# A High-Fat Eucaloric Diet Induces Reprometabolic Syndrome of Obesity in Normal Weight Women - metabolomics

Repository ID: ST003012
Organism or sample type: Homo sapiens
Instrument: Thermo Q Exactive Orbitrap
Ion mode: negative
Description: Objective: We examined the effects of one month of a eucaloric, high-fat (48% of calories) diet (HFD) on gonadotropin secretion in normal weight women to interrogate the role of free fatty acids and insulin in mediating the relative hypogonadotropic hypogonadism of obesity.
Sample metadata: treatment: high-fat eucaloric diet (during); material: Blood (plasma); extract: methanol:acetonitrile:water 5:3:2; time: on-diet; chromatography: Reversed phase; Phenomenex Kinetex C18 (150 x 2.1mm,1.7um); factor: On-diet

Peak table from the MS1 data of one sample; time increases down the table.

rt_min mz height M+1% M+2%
1.77 115.029 2.7e4 - -
1.77 273.171 2.5e4 - -
1.78 413.201 1.2e5 - -
1.78 139.061 3.1e4 - -
1.78 156.077 2.5e4 - -
1.78 298.943 3.3e5 - -
1.78 240.161 9.7e4 - -
1.78 253.057 8.9e4 - -
1.78 251.096 7.2e4 - -
1.78 511.292 6.4e4 - -
1.78 465.250 5.7e4 - -
1.78 158.126 4.6e4 - -
1.78 189.058 3.6e4 - -
1.78 169.123 3.3e4 - -
1.78 122.966 3.2e4 - -
1.79 186.055 3.8e5 - -
1.79 100.984 1.9e5 - -
1.79 142.065 1.5e5 - -
1.79 275.169 1.3e5 - -
1.79 156.954 1.1e5 - -
1.79 283.192 1.1e5 - -
1.79 245.130 1.1e5 - -
1.79 246.905 7.2e4 - -
1.79 244.908 7.1e4 - -
1.79 255.160 6.0e4 - -
1.79 319.194 5.6e4 - -
1.79 211.134 4.9e4 - -
1.79 183.138 4.6e4 - -
1.79 192.082 4.2e4 - -
1.79 167.019 2.0e5 - -
1.79 240.945 1.7e5 - -
1.79 218.950 1.7e5 - -
1.79 131.081 1.6e5 - -
1.79 495.297 1.3e5 - -
1.79 156.000 1.0e5 - -
1.79 163.967 7.5e4 - -
1.79 257.176 7.2e4 - -
1.79 235.046 6.9e4 - -
1.79 333.211 6.7e4 - -
1.79 126.055 5.0e4 - -
1.79 188.939 4.8e4 - -
1.79 299.062 4.2e4 - -
1.79 313.079 4.1e4 - -
1.79 244.971 3.8e4 - -
1.79 262.927 3.3e4 - -
1.79 286.938 3.1e4 - -
1.80 176.983 4.0e5 - -
1.80 397.206 3.5e5 21 -
1.80 227.041 3.4e5 - -
1.80 199.133 3.0e5 12 -
1.80 154.946 2.4e5 - -
1.80 213.149 2.3e5 - -
1.80 95.979 2.2e5 - -
1.80 169.159 1.9e5 - -
1.80 184.949 1.9e5 - -
1.80 173.957 1.6e5 - -
1.80 194.940 1.5e5 - -
1.80 253.108 1.4e5 - -
1.80 289.184 1.4e5 - -
1.80 507.224 1.3e5 - -
1.80 190.954 1.3e5 - -
1.80 156.920 1.2e5 - -
1.80 213.025 1.1e5 - -
1.80 148.039 1.0e5 - -
1.80 254.961 9.9e4 - -
1.80 125.071 9.1e4 - -
1.80 206.897 9.0e4 - -
1.80 347.226 8.2e4 - -
1.80 178.902 7.8e4 - -
1.80 343.995 7.7e4 - -
1.80 152.938 6.5e4 - -
1.80 232.979 6.4e4 - -
1.80 249.153 6.2e4 - -
1.80 171.077 5.9e4 - -
1.80 197.154 5.8e4 - -
1.80 178.962 5.8e4 - -
1.80 150.961 4.8e4 - -
1.80 232.966 4.7e4 - -
1.80 168.972 3.9e4 - -
1.80 269.176 3.9e4 - -
1.80 255.073 3.7e4 - -
1.80 83.032 3.3e4 - -
1.80 200.945 3.1e4 - -
1.81 399.222 4.2e5 25 -
1.81 76.969 3.5e5 - -
1.81 235.101 2.6e5 - -
1.81 152.977 2.3e5 - -
1.81 215.165 2.0e5 - -
1.81 159.084 1.9e5 - -
1.81 282.208 1.6e5 - -
1.81 96.976 1.5e5 - -
1.81 183.175 1.4e5 - -
1.81 138.909 1.4e5 - -
1.81 269.132 1.1e5 - -
1.81 230.955 7.2e4 - -
1.81 211.170 7.1e4 - -
1.81 232.925 6.8e4 - -
1.81 132.044 5.2e4 - -
1.81 123.979 4.6e4 - -
1.81 395.190 1.1e5 - -
1.81 167.107 5.7e4 - -
1.81 92.973 3.5e4 - -
1.82 447.135 2.4e5 - -
1.82 227.165 1.7e5 - -
1.82 229.181 1.4e5 - -
1.82 448.308 1.4e5 - -
1.82 197.191 1.2e5 - -
1.82 221.085 1.1e5 - -
1.82 114.935 9.1e4 - -
1.82 412.967 7.4e4 - -
1.82 108.044 6.3e4 - -
1.82 193.090 4.9e4 - -
1.82 141.985 4.8e4 - -
1.82 114.055 4.4e4 - -
1.82 201.149 4.3e5 12 -
1.82 171.138 3.9e5 - -
1.82 157.068 3.5e5 - -
1.82 96.976 1.2e5 - -
1.82 303.200 7.8e4 - -
1.82 158.118 7.1e4 - -
1.82 227.120 7.0e4 - -
1.82 455.248 5.5e4 - -
1.82 225.186 4.7e4 - -
1.82 159.047 3.8e4 - -
1.82 327.164 3.2e4 - -
1.83 87.007 3.0e5 - -
1.83 161.063 1.2e5 - -
1.83 301.079 4.2e4 - -
1.83 287.063 4.1e4 - -
1.83 353.032 2.0e5 - -
1.83 237.116 1.7e5 - -
1.83 329.047 1.6e5 - -
1.83 241.057 1.6e5 - -
1.83 434.991 1.4e5 - -
1.83 216.853 1.4e5 - -
1.83 241.181 1.3e5 - -
1.83 277.034 1.2e5 - -
1.83 217.062 1.1e5 - -
1.83 243.197 1.1e5 - -
1.83 192.911 5.9e4 - -
1.83 348.001 5.9e4 - -
1.83 192.077 5.7e4 - -
1.83 131.070 5.6e4 - -
1.83 345.021 4.7e4 - -
1.83 337.001 4.6e4 - -
1.83 142.982 4.2e4 - -
1.83 134.046 3.6e4 - -
1.84 177.094 3.1e5 - -
1.84 135.970 3.0e5 - -
1.84 136.890 2.7e5 - -
1.84 195.905 1.8e5 - -
1.84 118.917 1.4e5 - -
1.84 380.051 1.3e5 - -
1.84 190.050 1.0e5 - -
1.84 347.047 9.2e4 - -
1.84 255.196 8.5e4 - -
1.84 269.628 8.1e4 - -
1.84 355.029 7.8e4 - -
1.84 156.997 7.6e4 - -
1.84 211.206 7.3e4 - -
1.84 389.015 7.0e4 - -
1.84 317.216 6.2e4 - -
1.85 89.023 3.4e5 - -
1.85 194.988 1.8e5 - -
1.85 163.079 1.4e5 - -
1.85 93.000 1.4e5 - -
1.85 135.894 1.3e5 - -
1.85 155.082 1.2e5 - -
1.85 155.045 9.5e4 - -
1.85 196.901 6.2e4 - -
1.85 137.023 5.6e4 - -
1.85 119.060 4.7e4 - -
1.85 108.005 4.4e4 - -
1.85 101.059 2.8e5 - -
1.85 87.044 2.4e5 - -
1.85 163.062 2.4e5 - -
1.85 101.023 1.9e5 - -
1.85 127.050 1.8e5 - -
1.85 143.070 1.5e5 - -
1.85 175.062 1.4e5 - -
1.85 149.046 1.2e5 - -
1.85 189.078 1.1e5 - -
1.85 81.044 9.8e4 - -
1.85 127.039 9.8e4 - -
1.85 165.077 9.5e4 - -
1.85 161.045 8.5e4 - -
1.85 169.061 7.7e4 - -
1.85 80.024 7.5e4 - -
1.85 205.073 7.4e4 - -
1.85 153.066 6.2e4 - -
1.85 127.014 5.1e4 - -
1.85 122.024 5.0e4 - -
1.85 184.062 4.0e4 - -
1.86 107.024 3.2e5 - -
1.86 108.055 1.2e5 - -
1.86 101.034 1.1e5 - -
1.86 119.024 1.1e5 - -
1.86 157.061 8.3e4 - -
1.86 161.082 7.5e4 - -
1.86 172.062 7.4e4 - -
1.86 107.037 6.6e4 - -
1.86 137.046 6.5e4 - -
1.86 216.089 5.4e4 - -
1.86 158.071 5.4e4 - -
1.86 381.048 4.0e5 26 -
1.86 223.100 3.7e5 - -
1.86 357.156 3.5e5 - -
1.86 129.054 3.1e5 - -
1.86 73.028 3.1e5 - -
1.86 375.053 2.8e5 - -
1.86 128.034 2.7e5 - -
1.86 343.140 2.7e5 - -
1.86 71.012 2.1e5 - -
1.86 323.039 1.9e5 - -
1.86 184.915 1.7e5 - -
1.86 162.019 1.5e5 - -
1.86 239.058 1.4e5 - -
1.86 262.059 1.2e5 - -
1.86 174.055 1.2e5 - -
1.86 269.212 1.2e5 - -
1.86 209.085 1.1e5 - -
1.86 416.981 1.1e5 - -
1.86 378.996 1.0e5 - -
1.86 365.057 9.8e4 - -
1.86 88.003 9.5e4 - -
1.86 397.022 7.6e4 - -
1.86 511.130 7.6e4 - -
1.86 426.999 6.9e4 - -
1.86 173.046 6.8e4 - -
1.86 563.076 6.6e4 - -
1.86 391.027 6.4e4 - -
1.86 445.009 4.7e4 - -
1.86 125.023 4.7e4 - -
1.87 215.165 2.2e5 - -
1.87 76.967 2.1e5 - -
1.87 91.002 1.8e5 - -
1.87 383.007 1.8e5 - -
1.87 436.988 1.6e5 - -
1.87 276.059 1.2e5 - -
1.87 423.028 1.1e5 - -
1.87 223.046 1.1e5 - -
1.87 435.020 9.1e4 - -
1.87 263.056 8.0e4 - -
1.87 112.050 6.6e4 - -
1.87 122.974 5.2e4 - -
1.87 289.077 5.1e4 - -
1.87 321.027 3.5e5 - -
1.87 359.011 3.3e5 26 -
1.87 357.014 2.8e5 - -
1.87 367.087 2.4e5 - -
1.87 425.131 2.3e5 37 -
1.87 381.103 2.1e5 - -
1.87 521.119 2.0e5 47 -
1.87 134.957 1.7e5 - -
1.87 389.069 1.6e5 - -
1.87 449.035 1.2e5 - -
1.87 282.084 1.1e5 - -
1.87 203.056 1.0e5 - -
1.87 482.261 8.1e4 - -
1.87 279.049 7.8e4 - -
1.87 337.055 7.6e4 - -
1.87 303.100 7.6e4 - -
1.87 65.141 6.9e4 - -
1.87 141.066 6.5e4 - -
1.87 225.222 6.5e4 - -
1.87 303.093 6.3e4 - -
1.87 180.077 5.7e4 - -
1.88 281.089 4.0e5 - -
1.88 505.234 1.7e5 - -
1.88 74.775 1.4e5 - -
1.88 794.432 1.3e5 - -
1.88 353.071 1.3e5 - -
1.88 537.238 1.1e5 - -
1.88 315.182 9.9e4 - -
1.88 249.116 9.5e4 - -
1.88 517.270 9.4e4 - -
1.88 198.931 7.1e4 - -
1.88 66.643 6.9e4 - -
1.88 118.029 6.8e4 - -
1.88 397.076 6.6e4 - -
1.88 197.190 6.1e4 - -
1.88 156.004 5.6e4 - -
1.88 115.039 3.3e5 - -
1.88 309.062 1.2e5 - -
1.88 135.044 1.2e5 - -
1.88 489.147 7.1e4 - -
1.89 302.099 3.4e5 - -
1.89 152.967 3.1e5 - -
1.89 276.053 2.7e5 17 -
1.89 242.074 2.3e5 - -
1.89 243.071 1.5e5 - -
1.89 71.271 1.4e5 - -
1.89 209.004 1.3e5 - -
1.89 142.050 1.1e5 - -
1.89 219.041 1.1e5 - -
1.89 243.078 1.1e5 - -
1.89 263.133 9.2e4 - -
1.89 103.039 8.5e4 - -
1.89 304.071 6.9e4 - -
1.89 383.061 6.6e4 - -
1.89 77.968 5.8e4 - -
1.89 98.043 4.6e4 - -
1.89 222.066 2.9e5 - -
1.89 72.008 2.4e5 - -
1.89 185.154 1.9e5 - -
1.89 780.416 1.8e5 56 -
1.89 321.174 1.4e5 - -
1.89 120.941 9.4e4 - -
1.89 268.072 9.1e4 - -
1.89 734.411 8.3e4 - -
1.89 115.006 8.2e4 - -
1.89 141.055 6.7e4 - -
1.89 99.044 6.6e4 - -
1.89 329.234 5.2e4 - -
1.89 99.007 4.8e4 - -
1.89 190.954 4.2e4 - -
1.90 85.028 9.1e4 - -
1.90 74.989 7.7e4 - -
1.90 187.062 5.1e4 - -
1.90 125.023 4.7e4 - -
1.90 551.254 2.2e5 40 -
1.90 166.040 1.6e5 - -
1.90 595.495 1.2e5 - -
1.90 619.289 1.1e5 - -
1.90 324.094 1.0e5 - -
1.90 223.020 7.3e4 - -
1.90 581.366 7.3e4 - -
1.90 303.073 7.1e4 - -
1.90 595.290 6.7e4 - -
1.91 291.200 3.6e5 20 -
1.91 134.024 3.2e5 - -
1.91 248.080 3.1e5 26 -
1.91 279.164 2.9e5 - -
1.91 243.160 2.3e5 - -
1.91 297.065 2.2e5 - -
1.91 211.046 2.1e5 - -
1.91 182.988 1.6e5 - -
1.91 452.279 1.6e5 - -
1.91 167.037 1.2e5 - -
1.91 299.260 9.6e4 - -
1.91 149.009 9.4e4 - -
1.91 155.070 7.8e4 - -
1.91 378.242 6.1e4 - -
1.91 389.237 5.9e4 - -
1.91 235.101 5.6e4 - -
1.91 379.157 5.3e4 - -
1.91 134.046 4.6e4 - -
1.91 141.985 4.6e4 - -
1.91 203.082 4.4e4 - -
1.92 512.300 6.8e4 - -
1.92 183.012 6.4e4 - -
1.92 184.949 5.4e4 - -
1.92 353.201 3.0e5 22 -
1.92 479.284 5.9e4 - -
1.92 163.967 5.2e4 - -
1.92 132.899 5.2e4 - -
1.93 138.018 3.7e5 - -
1.93 172.040 2.4e5 - -
1.93 223.028 1.3e5 - -
1.93 241.039 9.1e4 - -
1.93 136.990 7.9e4 - -
1.93 305.161 7.9e4 - -
1.93 526.315 6.7e4 - -
1.93 105.018 6.1e4 - -
1.93 100.984 5.6e4 - -
1.93 194.103 4.4e4 - -
1.93 143.020 5.5e4 - -
1.94 421.225 2.9e5 24 -
1.94 313.114 2.4e5 - -
1.94 608.319 2.4e5 25 -
1.94 835.534 2.3e5 - -
1.94 480.310 2.0e5 - -
1.94 305.216 2.0e5 - -
1.94 253.093 1.9e5 - -
1.94 397.227 1.9e5 - -
1.94 136.039 1.5e5 - -
1.94 115.919 1.4e5 - -
1.94 787.533 1.3e5 - -
1.94 156.066 1.3e5 - -
1.94 323.190 1.3e5 - -
1.94 581.241 1.1e5 - -
1.94 624.314 8.9e4 - -
1.94 866.553 6.1e4 64 -
1.94 108.005 5.6e4 - -
1.94 393.172 5.5e4 - -
1.94 208.118 5.5e4 - -
1.94 857.676 5.3e4 - -
1.94 613.264 5.2e4 - -
1.94 277.148 5.2e4 - -
1.94 251.113 4.8e4 - -
1.94 291.145 4.5e4 - -
1.94 584.357 4.2e4 - -
1.94 162.099 2.6e5 - -
1.94 144.922 2.1e5 - -
1.94 271.229 1.6e5 - -
1.94 720.898 9.4e4 - -
1.94 409.236 8.2e4 - -
1.94 530.302 6.8e4 - -
1.94 127.075 6.0e4 - -
1.94 222.134 5.8e4 - -
